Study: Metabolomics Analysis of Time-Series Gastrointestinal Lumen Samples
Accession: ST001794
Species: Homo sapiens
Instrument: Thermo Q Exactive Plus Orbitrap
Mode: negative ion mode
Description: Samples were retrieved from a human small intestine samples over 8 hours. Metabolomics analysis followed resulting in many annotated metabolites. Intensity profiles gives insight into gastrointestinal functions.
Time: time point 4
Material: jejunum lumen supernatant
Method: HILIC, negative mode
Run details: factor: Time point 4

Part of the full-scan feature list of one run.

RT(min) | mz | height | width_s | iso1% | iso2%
8.08 | 241.080 | 1.8e5 | 4 | 6 | -
8.09 | 116.927 | 3.4e5 | 4 | - | -
8.09 | 111.007 | 2.5e5 | 2 | 7 | -
8.09 | 262.978 | 1.1e5 | 2 | - | -
8.09 | 270.061 | 1.0e5 | 2 | - | -
8.09 | 194.990 | 8.6e4 | 2 | - | -
8.09 | 243.050 | 1.6e5 | 2 | 10 | -
8.10 | 85.028 | 2.2e5 | 4 | - | -
8.10 | 281.113 | 2.2e5 | 3 | 14 | -
8.10 | 111.007 | 1.5e5 | 2 | - | -
8.11 | 377.084 | 6.7e5 | 3 | 13 | 29
8.11 | 341.108 | 2.3e5 | 3 | 12 | -
8.11 | 171.040 | 8.5e4 | 3 | - | -
8.12 | 245.113 | 4.2e5 | 2 | 9 | -
8.12 | 258.145 | 2.7e5 | 3 | 10 | -
8.12 | 345.177 | 1.2e5 | 3 | 17 | -
8.12 | 256.093 | 5.9e5 | 2 | 11 | -
8.12 | 259.129 | 3.0e5 | 2 | 13 | -
8.12 | 113.023 | 1.8e5 | 3 | - | -
8.12 | 316.150 | 1.5e5 | 3 | 12 | -
8.13 | 579.190 | 6.8e5 | 3 | 26 | 9
8.13 | 295.066 | 5.8e5 | 4 | 12 | 2
8.16 | 85.028 | 1.8e5 | 1 | - | -
8.17 | 403.218 | 5.8e5 | 2 | 20 | -
8.17 | 161.044 | 3.0e5 | 3 | - | -
8.17 | 263.106 | 2.2e5 | 4 | 12 | 7
8.17 | 237.087 | 2.2e5 | 2 | 14 | -
8.17 | 144.029 | 2.0e5 | 2 | - | -
8.17 | 442.229 | 9.9e4 | 4 | 21 | -
8.18 | 278.114 | 2.5e5 | 3 | 13 | -
8.18 | 115.919 | 1.5e5 | 36 | - | -
8.18 | 675.312 | 8.3e4 | 2 | 25 | -
8.19 | 147.028 | 5.5e5 | 7 | - | -
8.19 | 227.103 | 4.2e5 | 4 | 11 | -
8.19 | 130.061 | 2.7e5 | 3 | - | -
8.19 | 133.079 | 1.9e5 | 3 | - | -
8.20 | 88.039 | 6.0e5 | 3 | 3 | -
8.20 | 129.018 | 5.4e5 | 4 | - | -
8.20 | 91.058 | 4.4e5 | 3 | 4 | -
8.20 | 198.048 | 2.5e5 | 3 | 7 | -
8.20 | 201.067 | 1.8e5 | 3 | 12 | -
8.20 | 463.266 | 1.2e5 | 4 | 26 | -
8.20 | 131.033 | 1.2e5 | 3 | - | -
8.21 | 276.101 | 6.2e5 | 3 | 10 | 3
8.21 | 235.075 | 3.6e5 | 3 | 9 | -
8.21 | 429.197 | 1.2e5 | 4 | 17 | -
8.21 | 656.361 | 1.1e5 | 2 | 31 | -
8.22 | 113.023 | 3.3e5 | 9 | - | -
8.22 | 87.007 | 3.2e5 | 6 | - | -
8.22 | 85.028 | 3.0e5 | 4 | - | -
8.22 | 311.097 | 2.4e5 | 4 | 12 | -
8.22 | 101.023 | 2.3e5 | 12 | - | -
8.22 | 71.012 | 1.8e5 | 9 | - | -
8.22 | 307.066 | 1.6e5 | 18 | - | -
8.22 | 385.182 | 1.5e5 | 3 | - | -
8.22 | 140.984 | 1.3e5 | 3 | - | -
8.22 | 278.998 | 1.2e5 | 3 | - | -
8.22 | 163.023 | 1.1e5 | 8 | - | -
8.22 | 216.017 | 1.1e5 | 2 | - | -
8.22 | 205.034 | 9.8e4 | 7 | - | -
8.22 | 309.118 | 9.3e4 | 2 | - | -
8.22 | 263.076 | 9.3e4 | 4 | - | -
8.22 | 117.018 | 8.3e4 | 6 | - | -
8.22 | 233.066 | 5.5e5 | 5 | 12 | -
8.22 | 116.927 | 5.3e5 | 6 | - | -
8.22 | 191.055 | 4.9e5 | 4 | 9 | -
8.22 | 330.166 | 4.3e5 | 3 | 12 | -
8.22 | 161.044 | 3.7e5 | 6 | - | -
8.22 | 119.033 | 3.6e5 | 4 | 6 | 15
8.22 | 185.092 | 3.3e5 | 4 | 10 | -
8.22 | 61.987 | 2.1e5 | 19 | - | -
8.22 | 92.064 | 2.1e5 | 3 | - | -
8.22 | 341.108 | 1.9e5 | 4 | 13 | -
8.22 | 271.090 | 1.8e5 | 2 | - | -
8.22 | 175.023 | 1.8e5 | 7 | - | -
8.22 | 235.045 | 1.7e5 | 6 | 11 | -
8.22 | 379.081 | 1.6e5 | 4 | - | -
8.22 | 387.113 | 1.5e5 | 4 | 16 | -
8.22 | 367.102 | 1.5e5 | 5 | - | -
8.22 | 383.166 | 1.4e5 | 2 | - | -
8.22 | 335.074 | 1.4e5 | 3 | - | -
8.22 | 352.103 | 1.2e5 | 4 | 38 | -
8.22 | 318.108 | 1.2e5 | 3 | 20 | -
8.22 | 274.973 | 1.2e5 | 3 | - | -
8.22 | 277.992 | 1.1e5 | 3 | - | -
8.22 | 157.930 | 1.1e5 | 40 | - | -
8.22 | 189.039 | 9.4e4 | 6 | - | -
8.22 | 545.218 | 9.3e4 | 2 | - | -
8.23 | 129.018 | 5.9e5 | 2 | 6 | -
8.23 | 133.049 | 1.7e5 | 6 | - | -
8.23 | 245.077 | 1.0e5 | 2 | - | -
8.23 | 160.060 | 8.8e4 | 5 | - | -
8.23 | 196.071 | 8.8e4 | 3 | - | -
8.24 | 245.029 | 2.4e5 | 5 | 12 | -
8.24 | 116.070 | 1.0e5 | 5 | - | -
8.24 | 99.007 | 9.7e4 | 19 | - | -
8.24 | 130.086 | 9.5e4 | 6 | - | -
8.25 | 349.090 | 6.2e5 | 3 | 12 | 32
8.25 | 359.118 | 2.6e5 | 3 | 13 | -
8.25 | 298.101 | 2.5e5 | 3 | - | -
8.25 | 237.087 | 2.2e5 | 3 | 13 | -
8.25 | 313.113 | 2.0e5 | 3 | 15 | -
8.25 | 266.091 | 1.3e5 | 2 | - | -
8.25 | 262.086 | 3.7e5 | 3 | 8 | 5
8.26 | 226.995 | 1.2e5 | 31 | - | -
8.27 | 634.283 | 2.4e5 | 2 | 33 | 7
8.27 | 267.095 | 1.8e5 | 4 | 10 | -
8.28 | 373.172 | 2.0e5 | 2 | 16 | -
8.29 | 279.098 | 6.5e5 | 3 | 16 | -
8.29 | 261.087 | 1.7e5 | 3 | - | -
8.29 | 365.069 | 9.3e4 | 3 | 15 | -
8.30 | 78.957 | 1.6e5 | 1 | - | -
8.30 | 318.166 | 4.4e5 | 3 | 15 | -
8.30 | 529.261 | 1.4e5 | 3 | - | -
8.30 | 308.124 | 8.5e4 | 2 | 18 | -
8.30 | 298.061 | 9.4e4 | 4 | - | -
8.31 | 71.012 | 1.3e5 | 16 | - | -
8.31 | 379.161 | 1.0e5 | 3 | 18 | -
8.32 | 149.044 | 1.8e5 | 3 | - | -
8.32 | 359.156 | 9.9e4 | 3 | 19 | -
8.32 | 239.076 | 2.9e5 | 3 | 10 | -
8.33 | 110.984 | 5.3e5 | 1 | - | -
8.33 | 277.085 | 1.8e5 | 3 | 14 | -
8.33 | 351.069 | 1.0e5 | 3 | - | -
8.33 | 147.028 | 5.9e5 | 3 | - | -
8.33 | 116.927 | 3.7e5 | 14 | - | -
8.33 | 247.045 | 9.9e4 | 4 | 15 | -
8.33 | 131.033 | 9.5e4 | 42 | - | -
8.34 | 274.140 | 3.1e5 | 3 | 13 | -
8.34 | 132.867 | 2.0e5 | 3 | - | -
8.34 | 178.971 | 1.8e5 | 4 | - | -
8.35 | 110.984 | 6.5e5 | 3 | - | -
8.35 | 78.957 | 4.9e5 | 7 | - | -
8.35 | 235.075 | 4.2e5 | 3 | 8 | 4
8.35 | 304.150 | 3.5e5 | 3 | 13 | -
8.36 | 244.129 | 5.3e5 | 3 | 11 | -
8.37 | 360.177 | 3.4e5 | 3 | 16 | -
8.37 | 215.102 | 3.2e5 | 3 | 12 | -
8.37 | 75.007 | 1.4e5 | 3 | - | -
8.37 | 465.079 | 1.1e5 | 7 | 22 | -
8.37 | 295.066 | 3.9e5 | 3 | 10 | -
8.37 | 347.074 | 2.0e5 | 14 | 14 | 36
8.37 | 74.023 | 1.3e5 | 1 | - | -
8.37 | 119.053 | 1.1e5 | 1 | - | -
8.38 | 147.028 | 6.5e5 | 2 | - | -
8.38 | 373.172 | 3.6e5 | 4 | 15 | -
8.38 | 188.940 | 1.7e5 | 50 | - | -
8.38 | 439.182 | 9.1e4 | 2 | 22 | -
8.39 | 186.037 | 4.3e5 | 6 | - | -
8.39 | 138.969 | 2.2e5 | 2 | - | -
8.39 | 252.025 | 1.3e5 | 3 | - | -
8.40 | 259.090 | 4.3e5 | 3 | 10 | -
8.40 | 267.145 | 2.9e5 | 3 | 12 | 18
8.40 | 298.113 | 2.0e5 | 3 | 14 | -
8.40 | 300.129 | 1.4e5 | 4 | 11 | -
8.40 | 176.008 | 1.0e5 | 5 | - | -
8.40 | 232.930 | 5.4e5 | 50 | - | -
8.40 | 258.978 | 4.4e5 | 3 | 11 | -
8.40 | 129.018 | 3.8e5 | 11 | - | -
8.40 | 74.023 | 3.0e5 | 3 | - | -
8.40 | 264.122 | 2.8e5 | 3 | 13 | -
8.40 | 122.074 | 1.7e5 | 2 | 11 | -
8.40 | 346.161 | 1.7e5 | 3 | 17 | -
8.40 | 233.929 | 1.6e5 | 49 | - | -
8.40 | 113.023 | 1.6e5 | 5 | - | -
8.40 | 87.007 | 1.5e5 | 4 | - | -
8.40 | 171.076 | 1.4e5 | 3 | - | -
8.40 | 308.124 | 1.3e5 | 3 | 15 | -
8.40 | 460.166 | 1.2e5 | 3 | 17 | -
8.40 | 61.987 | 1.1e5 | 8 | - | -
8.40 | 249.061 | 8.7e4 | 3 | - | -
8.41 | 100.932 | 2.7e5 | 3 | - | -
8.41 | 75.007 | 1.6e5 | 8 | - | -
8.41 | 264.009 | 1.5e5 | 4 | 13 | -
8.41 | 259.012 | 1.3e5 | 2 | - | -
8.41 | 163.060 | 1.1e5 | 12 | - | -
8.41 | 75.029 | 1.0e5 | 2 | - | -
8.41 | 229.936 | 2.8e5 | 49 | 7 | 14
8.41 | 161.044 | 2.8e5 | 9 | - | -
8.41 | 345.177 | 1.6e5 | 4 | 16 | -
8.41 | 191.068 | 1.5e5 | 5 | - | -
8.41 | 338.135 | 1.3e5 | 3 | - | -
8.41 | 182.056 | 8.4e4 | 3 | - | -
8.43 | 248.040 | 8.9e4 | 4 | - | -
8.44 | 100.932 | 2.5e5 | 7 | - | -
8.44 | 367.138 | 2.7e5 | 3 | 15 | 35
8.44 | 486.256 | 8.5e4 | 3 | 23 | -
8.45 | 219.050 | 1.7e5 | 3 | 11 | -
8.45 | 421.174 | 9.4e4 | 3 | 18 | -
8.46 | 260.124 | 3.2e5 | 3 | 10 | -
8.46 | 309.108 | 3.1e5 | 4 | - | -
8.46 | 317.050 | 1.4e5 | 3 | 12 | -
8.46 | 300.005 | 1.0e5 | 2 | - | -
8.46 | 227.064 | 9.8e4 | 2 | - | -
8.47 | 321.082 | 6.0e5 | 3 | 15 | 3
8.48 | 295.093 | 2.9e5 | 3 | 12 | -
8.48 | 230.114 | 1.8e5 | 3 | 11 | -
8.48 | 294.109 | 1.7e5 | 3 | 13 | -
8.48 | 274.140 | 3.1e5 | 5 | 11 | -
8.49 | 292.096 | 2.1e5 | 3 | 11 | -
